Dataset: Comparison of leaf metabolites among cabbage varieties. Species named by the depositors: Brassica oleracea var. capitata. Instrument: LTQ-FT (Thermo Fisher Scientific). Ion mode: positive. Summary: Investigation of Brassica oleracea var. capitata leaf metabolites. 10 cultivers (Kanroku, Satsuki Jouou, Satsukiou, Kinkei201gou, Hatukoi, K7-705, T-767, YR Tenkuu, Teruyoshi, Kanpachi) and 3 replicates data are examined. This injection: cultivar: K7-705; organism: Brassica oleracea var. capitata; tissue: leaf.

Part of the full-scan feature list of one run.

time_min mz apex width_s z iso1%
0.16 570.827 2.6e4 15 - -
0.16 812.919 1.9e4 12 - -
0.16 611.263 1.6e4 17 - -
0.16 1122.548 1.1e4 15 - -
0.26 819.418 4.7e4 15 - -
0.26 307.989 2.9e4 12 - -
0.26 269.948 2.7e4 9 - -
0.26 819.919 2.1e4 9 - -
0.26 1362.769 2.0e4 15 - -
0.26 609.221 1.7e4 14 - -
0.26 829.390 1.6e4 10 - -
0.26 810.475 1.5e4 14 2 101
0.26 810.303 1.4e4 14 2 73
0.26 810.285 1.1e4 9 - -
0.26 826.912 1.0e4 12 - -
0.26 1102.563 1.0e4 12 - -
0.26 311.007 9.7e3 15 - -
0.26 235.174 9.6e3 14 - -
0.26 641.288 9.5e3 14 - -
0.26 1217.475 8.5e3 17 - -
0.26 540.930 7.7e3 14 - -
0.26 625.255 7.4e3 12 - -
0.26 819.399 7.2e3 27 - -
0.28 810.455 4.7e4 12 2 89
0.28 308.006 4.1e4 12 - -
0.28 1102.636 2.5e4 10 1 31
0.28 609.314 2.1e4 15 - -
0.28 579.271 1.9e4 9 - -
0.28 835.411 1.5e4 7 - -
0.28 545.944 1.4e4 7 - -
0.28 640.288 1.4e4 12 - -
0.28 308.977 1.2e4 10 - -
0.28 1126.548 9.9e3 7 - -
0.31 609.230 1.9e4 12 - -
0.31 810.825 1.2e4 11 - -
0.31 613.276 1.1e4 11 - -
0.36 1081.224 1.4e4 14 - -
0.36 1234.554 7.1e3 5 - -
0.52 1360.761 3.8e4 8 - -
0.52 1362.263 3.2e4 8 - -
0.52 1114.552 3.1e4 10 2 113
0.52 834.408 2.5e4 10 2 62
0.52 829.389 1.3e4 9 - -
0.52 626.344 1.2e4 8 - -
0.52 376.029 1.2e4 27 - -
0.52 826.411 1.1e4 8 - -
0.52 623.260 7.5e3 25 - -
0.55 641.271 3.7e4 10 1 23
0.55 311.992 3.5e4 10 - -
0.55 810.454 2.7e4 10 2 71
0.55 311.988 2.6e4 10 - -
0.55 269.948 2.2e4 10 - -
0.55 818.370 1.8e4 7 2 75
0.55 1080.889 1.7e4 13 3 104
0.55 1233.550 1.1e4 10 - -
0.55 611.276 9.8e3 15 - -
0.55 267.946 9.6e3 9 - -
0.55 810.831 9.5e3 10 - -
0.80 310.003 4.0e4 16 - -
0.80 811.440 3.7e4 12 - -
0.80 811.901 3.3e4 10 - -
0.80 570.826 2.6e4 11 - -
0.80 1362.767 2.3e4 14 - -
0.80 811.941 1.7e4 8 - -
0.80 306.980 1.6e4 14 - -
0.80 236.182 1.5e4 6 - -
0.80 267.953 9.9e3 13 - -
0.80 1118.652 9.8e3 8 - -
0.80 267.946 9.5e3 25 - -
0.80 236.179 9.3e3 8 - -
0.80 265.948 8.2e3 16 - -
0.82 810.454 4.7e4 8 2 87
0.82 641.271 4.1e4 12 1 26
0.82 1101.629 3.6e4 14 - -
0.82 834.410 3.1e4 12 2 88
0.82 307.989 3.1e4 8 - -
0.82 269.948 2.9e4 6 - -
0.82 609.230 2.7e4 6 - -
0.82 657.266 2.5e4 16 - -
0.82 1080.555 2.4e4 17 - -
0.82 818.396 2.3e4 17 - -
0.82 818.370 2.0e4 14 - -
0.82 309.986 1.8e4 12 - -
0.82 579.270 1.7e4 12 - -
0.82 613.276 1.2e4 12 - -
0.82 1123.052 8.7e3 8 - -
0.82 611.310 8.2e3 16 - -
0.82 625.252 7.1e3 21 - -
0.85 534.937 2.2e4 9 - -
0.85 545.944 1.7e4 9 - -
0.85 626.345 1.6e4 11 - -
0.85 1495.697 1.4e4 12 - -
0.85 223.617 1.2e4 11 - -
0.85 611.299 1.2e4 14 - -
0.90 570.325 3.1e4 31 - -
0.90 377.041 3.1e4 30 1 42
0.90 1081.221 1.3e4 16 - -
0.90 380.041 8.4e3 9 - -
1.09 311.992 5.2e4 5 1 14
1.09 376.029 3.7e4 8 - -
1.09 311.988 3.5e4 8 1 20
1.09 265.952 2.5e4 14 - -
1.09 818.897 2.4e4 9 - -
1.09 1123.719 2.3e4 51 - -
1.09 829.390 2.2e4 12 - -
1.09 223.615 1.5e4 8 - -
1.09 1115.501 1.3e4 9 - -
1.09 223.618 1.3e4 15 - -
1.09 1218.479 1.2e4 9 - -
1.09 265.958 1.1e4 8 - -
1.09 810.600 9.5e3 13 - -
1.09 1124.536 9.0e3 11 - -
1.18 307.989 1.8e4 16 - -
1.18 1336.878 7.6e3 24 - -
1.29 311.991 4.7e4 11 - -
1.29 1102.623 2.9e4 14 - -
1.29 236.179 1.4e4 11 - -
1.32 269.948 5.1e4 7 - -
1.32 309.986 4.2e4 12 - -
1.32 570.828 4.0e4 14 - -
1.32 570.327 3.4e4 9 - -
1.32 579.272 3.3e4 12 1 56
1.32 640.289 3.2e4 9 - -
1.32 1361.217 3.2e4 12 - -
1.32 1080.893 2.7e4 12 - -
1.32 553.264 2.7e4 11 - -
1.32 265.956 2.3e4 14 - -
1.32 1118.693 2.3e4 11 - -
1.32 534.935 2.1e4 12 3 112
1.32 826.414 1.6e4 14 2 82
1.32 308.977 1.5e4 9 - -
1.32 829.895 1.5e4 21 - -
1.32 1369.265 1.2e4 16 - -
1.32 1115.526 9.1e3 9 - -
1.34 834.411 5.1e4 12 2 96
1.34 1080.557 4.3e4 10 - -
1.34 818.397 3.9e4 16 2 55
1.34 545.945 3.7e4 9 3 54
1.34 308.997 3.0e4 11 - -
1.34 311.988 2.9e4 9 - -
1.34 818.371 2.9e4 14 2 59
1.34 657.268 2.8e4 12 - -
1.34 265.952 2.7e4 9 - -
1.34 626.346 2.6e4 14 - -
1.34 1495.691 2.3e4 14 - -
1.34 1081.227 1.9e4 11 - -
1.34 378.026 1.1e4 17 - -
1.39 306.981 1.5e4 17 - -
1.39 810.494 1.1e4 14 - -
1.41 613.276 1.3e4 25 - -
1.41 1119.655 7.4e3 7 - -
1.44 235.176 3.1e4 17 - -
1.55 810.339 4.5e4 8 2 84
1.55 380.032 3.6e4 11 - -
1.55 834.410 2.5e4 9 - -
1.55 307.989 2.2e4 9 - -
1.55 610.273 1.6e4 16 - -
1.55 309.986 1.5e4 11 - -
1.55 608.275 1.5e4 13 - -
1.55 610.240 1.4e4 9 - -
1.55 311.005 1.2e4 9 - -
1.55 308.009 1.0e4 8 - -
1.55 1217.517 8.0e3 9 - -
1.55 1081.224 7.9e3 13 - -
1.85 376.038 5.3e4 10 - -
1.88 312.998 1.2e4 15 - -
1.93 1360.760 3.9e4 8 1 131
1.93 308.006 2.8e4 8 - -
1.93 311.992 2.8e4 7 - -
1.93 834.410 2.3e4 11 2 111
1.93 311.988 1.9e4 7 - -
1.93 265.952 1.7e4 7 - -
1.93 579.271 1.6e4 8 - -
1.93 608.275 1.5e4 8 - -
1.93 818.368 1.1e4 13 1 28
1.93 1101.769 9.9e3 8 - -
1.93 818.899 9.5e3 8 2 59
1.93 1126.551 8.9e3 18 - -
1.93 308.977 8.7e3 15 - -
1.93 1217.463 8.7e3 8 - -
1.93 1233.553 8.4e3 8 - -
1.93 1080.220 8.1e3 13 3 138
1.93 235.173 7.7e3 15 - -
1.96 810.339 3.6e4 5 2 89
1.96 235.183 3.6e4 7 - -
1.96 641.272 2.9e4 8 1 31
1.96 1114.555 2.6e4 8 1 77
1.96 311.999 1.9e4 7 - -
1.96 313.992 1.6e4 11 - -
1.96 269.948 1.6e4 8 - -
1.96 309.986 1.5e4 7 - -
1.96 657.267 1.4e4 7 - -
1.96 376.043 1.2e4 20 - -
1.96 265.956 9.2e3 13 - -
1.96 235.185 8.1e3 13 - -
1.96 611.300 7.2e3 13 - -
1.99 1101.617 9.6e3 25 - -
1.99 308.009 9.1e3 27 - -
2.23 609.238 5.0e4 8 - -
2.23 1360.762 4.1e4 8 2 131
2.23 1115.056 3.7e4 8 - -
2.23 641.271 2.8e4 8 - -
2.23 1101.633 2.7e4 15 1 56
2.23 269.948 1.8e4 10 - -
2.23 377.041 1.7e4 8 - -
2.23 309.986 1.5e4 10 - -
2.23 609.230 1.5e4 15 - -
2.23 608.275 1.2e4 10 - -
2.23 818.398 1.2e4 15 - -
2.23 1495.681 1.1e4 13 - -
2.23 829.391 1.0e4 13 - -
2.23 611.300 9.4e3 10 - -
2.23 1125.613 9.4e3 17 - -
2.23 308.998 8.5e3 21 - -
2.23 609.222 8.2e3 8 - -
2.23 818.937 7.2e3 13 - -
2.23 309.984 7.0e3 18 - -
2.23 1361.215 6.8e3 10 - -
2.23 826.411 6.8e3 16 - -
2.45 311.001 4.7e4 26 - -
2.45 810.339 1.9e4 8 2 74
2.45 540.612 1.4e4 17 3 85
2.45 380.032 1.4e4 15 - -
2.45 811.440 1.0e4 17 - -
2.45 307.989 9.6e3 19 - -
2.49 265.954 2.1e4 10 - -
2.61 380.032 1.6e4 10 - -
2.64 309.004 4.4e4 23 1 5
2.64 265.954 3.9e4 20 1 5
2.72 312.998 9.6e3 23 - -
2.86 378.035 3.7e4 17 - -
2.89 311.001 2.7e4 10 - -
3.06 311.001 2.9e4 10 - -
3.09 309.004 3.1e4 10 - -
3.09 377.041 8.5e3 15 - -
3.17 267.951 2.0e4 14 - -
3.20 265.954 1.9e4 26 - -
3.20 312.998 9.2e3 22 - -
3.23 236.184 2.8e4 7 - -
3.32 378.035 5.3e4 42 - -
3.32 376.038 5.2e4 43 - -
3.32 311.001 3.7e4 17 - -
3.32 380.032 1.3e4 61 - -
3.45 311.001 4.4e4 7 - -
3.45 267.951 3.2e4 25 - -
3.45 610.274 1.6e4 8 - -
3.45 1335.872 9.8e3 278 - -
3.45 313.992 9.7e3 15 - -
3.45 236.182 8.8e3 25 - -
3.45 818.395 8.0e3 7 - -
3.45 310.994 7.0e3 7 - -
3.45 307.989 6.8e3 18 - -
3.48 810.841 1.2e4 33 1 20
3.65 376.038 5.1e4 8 - -
3.65 311.001 3.2e4 13 - -
3.68 236.184 2.1e4 5 - -
3.77 235.179 3.6e4 23 - -
3.79 380.032 1.6e4 8 - -
3.79 311.992 1.1e4 15 - -
3.84 267.951 3.0e4 13 - -
3.84 307.989 8.0e3 8 - -
3.84 609.228 7.3e3 11 - -
3.84 1336.875 7.0e3 219 - -
3.87 311.001 5.1e4 24 - -
3.90 1123.718 1.7e4 135 - -
3.92 309.005 3.5e4 7 - -
4.01 309.995 5.1e4 22 - -
4.01 307.994 4.5e4 22 1 15
4.01 311.992 1.3e4 11 - -
4.01 1104.707 1.2e4 22 - -
4.01 818.396 9.5e3 11 2 67
4.01 608.275 7.9e3 13 - -
4.06 307.989 1.2e4 11 - -
4.06 609.229 1.0e4 18 - -
4.08 818.415 5.2e4 13 2 80
4.08 236.184 4.7e4 26 - -
4.08 609.238 4.4e4 11 1 20
4.08 641.271 2.0e4 13 - -
4.08 269.948 1.2e4 21 - -
4.08 1102.637 1.1e4 29 1 32
4.08 579.271 9.5e3 22 - -
4.08 1080.889 6.9e3 34 - -
4.11 310.002 4.5e4 7 - -
4.11 540.613 4.4e4 9 3 64
4.11 810.340 3.0e4 11 2 82
4.11 235.183 3.0e4 7 - -
4.11 1360.765 2.9e4 13 2 152
4.11 380.034 2.8e4 14 - -
4.11 1114.554 2.2e4 26 - -
4.11 834.410 1.9e4 11 2 72
4.11 311.999 1.6e4 8 - -
4.11 570.326 1.3e4 14 2 59
4.11 309.986 1.2e4 16 - -
4.11 657.266 1.1e4 32 - -
4.11 608.267 9.9e3 161 - -
4.11 611.278 8.5e3 9 - -
4.11 829.391 7.6e3 22 - -
4.11 811.876 7.4e3 26 - -
4.20 1101.617 1.2e4 27 1 55
4.22 810.341 1.8e4 8 2 77
4.22 1080.555 6.8e3 34 - -
4.25 265.955 2.2e4 13 - -
4.48 311.001 2.9e4 16 - -
4.48 267.951 1.9e4 24 - -
4.79 540.612 1.4e4 10 3 64
4.79 810.841 1.0e4 17 2 49
4.85 311.001 4.4e4 17 - -
4.85 309.004 4.3e4 41 - -
4.85 235.178 3.2e4 17 - -
4.85 267.951 2.7e4 24 - -
4.85 377.041 1.0e4 36 1 37
4.85 269.948 7.7e3 17 - -
4.91 1101.616 7.1e3 22 - -
5.14 311.001 2.7e4 27 - -
5.14 267.951 1.9e4 50 - -
5.17 236.184 2.2e4 14 - -
5.28 609.268 2.2e4 21 1 55
5.40 309.004 2.3e4 40 - -
5.45 380.032 1.1e4 14 - -
5.51 376.038 4.4e4 35 1 15
5.54 311.001 2.2e4 12 - -
5.64 380.032 1.0e4 21 - -
5.69 378.035 3.5e4 19 - -
5.81 311.995 3.8e4 14 1 20
5.95 309.004 3.2e4 14 - -
5.95 236.184 3.0e4 22 - -
5.95 311.001 2.7e4 30 - -
5.95 811.903 9.4e3 8 - -
5.95 236.182 8.1e3 18 - -
6.10 235.182 2.1e4 19 - -
6.10 810.339 1.5e4 9 - -
6.15 235.178 4.4e4 6 - -
6.15 811.406 3.0e4 12 - -
6.15 1101.617 1.9e4 17 - -
6.15 235.184 1.7e4 8 - -
6.21 147.076 2.1e4 11 - -
6.24 204.087 5.4e4 8 - -
6.24 258.110 2.0e4 12 - -
6.24 361.133 1.7e4 6 - -
6.24 377.036 1.1e4 43 - -
6.24 327.110 9.9e3 9 - -
6.26 556.167 4.6e4 9 - -
6.26 289.092 3.0e4 14 - -
6.26 203.150 2.4e4 8 - -
6.26 385.109 2.2e4 7 - -
6.29 1189.433 4.2e4 8 - -
6.29 249.206 2.3e4 9 - -
6.29 727.225 2.2e4 9 - -
6.29 540.611 1.7e4 17 - -
6.29 385.091 1.7e4 7 - -
6.32 1140.653 3.5e4 11 - -
6.32 361.134 1.8e4 15 - -
6.36 382.082 5.0e4 21 - -
6.36 494.147 2.9e4 21 - -
6.36 476.160 2.4e4 29 - -
6.36 236.184 2.4e4 10 - -
6.39 276.117 4.8e4 10 - -
6.39 489.192 4.5e4 11 - -
6.39 276.114 3.8e4 10 - -
6.39 157.097 3.2e4 10 - -
6.39 864.319 3.1e4 16 - -
6.39 446.186 2.5e4 16 - -
6.39 494.138 2.4e4 16 - -
6.39 702.294 1.6e4 15 - -
6.39 780.287 1.5e4 7 - -
6.39 223.620 1.4e4 12 - -
6.41 847.292 2.6e4 7 - -
6.41 276.123 1.2e4 10 - -
6.44 543.132 5.3e4 10 - -
6.44 1027.354 5.0e4 9 - -
6.44 523.186 3.4e4 9 - -
6.44 157.097 3.1e4 9 - -
6.44 490.160 3.0e4 12 - -
6.44 705.184 2.6e4 10 - -
6.44 522.185 1.6e4 7 - -
6.44 490.184 1.4e4 9 - -
6.48 264.073 3.7e4 9 - -
6.48 702.252 3.0e4 18 - -
6.48 491.180 2.5e4 6 - -
6.48 432.170 2.2e4 21 - -
6.51 264.066 5.0e4 12 - -
6.51 702.234 4.9e4 18 - -
6.51 707.221 2.8e4 23 - -
6.51 360.157 2.4e4 26 - -
6.51 475.177 2.2e4 17 - -
6.51 723.181 2.2e4 11 - -
6.51 723.162 1.7e4 23 - -
6.51 547.144 1.7e4 19 - -
6.51 222.097 1.5e4 7 - -
6.54 666.175 4.8e4 6 - -
6.54 266.232 3.0e4 11 - -
6.54 365.105 2.2e4 25 - -
6.54 704.271 2.2e4 15 - -
6.54 383.077 2.1e4 23 - -
6.54 382.029 1.2e4 14 - -
6.56 335.062 4.3e4 8 - -
6.56 644.143 4.1e4 6 - -
6.56 249.206 3.4e4 24 - -
6.56 335.056 3.0e4 11 - -
6.56 677.150 2.2e4 8 - -
